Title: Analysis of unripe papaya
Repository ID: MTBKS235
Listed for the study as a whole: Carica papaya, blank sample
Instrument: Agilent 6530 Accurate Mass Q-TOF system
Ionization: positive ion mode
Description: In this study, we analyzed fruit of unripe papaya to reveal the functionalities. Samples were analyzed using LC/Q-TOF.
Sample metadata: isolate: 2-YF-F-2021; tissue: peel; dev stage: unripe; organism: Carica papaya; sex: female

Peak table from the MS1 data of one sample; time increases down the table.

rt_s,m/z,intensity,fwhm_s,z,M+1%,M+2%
377,172.975,1.7e3,5,-,-,-
377,122.054,2.7e3,20,-,-,-
377,159.970,1.3e3,3,-,-,-
377,98.979,1.7e3,7,-,-,-
377,140.959,1.9e3,2,-,-,-
378,140.955,2.1e3,12,-,-,-
379,176.930,2.8e3,41,-,-,-
379,142.961,1.8e3,2,-,-,-
379,116.977,1.6e3,13,-,-,-
380,100.937,1.4e3,5,-,-,-
380,149.047,2.2e3,5,-,-,-
381,98.981,2.0e3,2,-,-,-
381,176.026,1.4e3,7,-,-,-
382,156.970,1.2e3,12,-,-,-
382,129.969,1.2e3,10,-,-,-
382,100.932,1.5e3,2,-,-,-
383,112.956,1.9e3,2,-,-,-
385,142.964,1.5e3,3,-,-,-
385,112.959,1.4e3,2,-,-,-
386,159.968,1.7e3,18,-,-,-
386,191.954,1.8e3,10,-,-,-
387,139.969,1.3e3,2,-,-,-
387,98.982,1.4e3,4,-,-,-
388,172.975,1.5e3,5,-,-,-
388,139.965,1.6e3,4,-,-,-
389,98.976,1.4e3,2,-,-,-
390,112.958,1.8e3,8,-,-,-
390,172.973,1.5e3,10,-,-,-
391,126.965,1.3e3,13,-,-,-
393,122.054,2.7e3,20,-,-,-
393,98.981,1.7e3,3,-,-,-
394,199.999,2.0e3,27,-,-,-
394,186.961,2.0e3,15,-,-,-
394,121.139,1.7e3,16,-,-,-
394,191.955,1.4e3,14,-,-,-
394,130.925,1.3e3,9,-,-,-
395,175.017,1.4e3,27,-,-,-
396,140.955,2.1e3,14,-,-,-
396,102.013,1.2e3,6,-,-,-
397,142.962,1.8e3,18,-,-,-
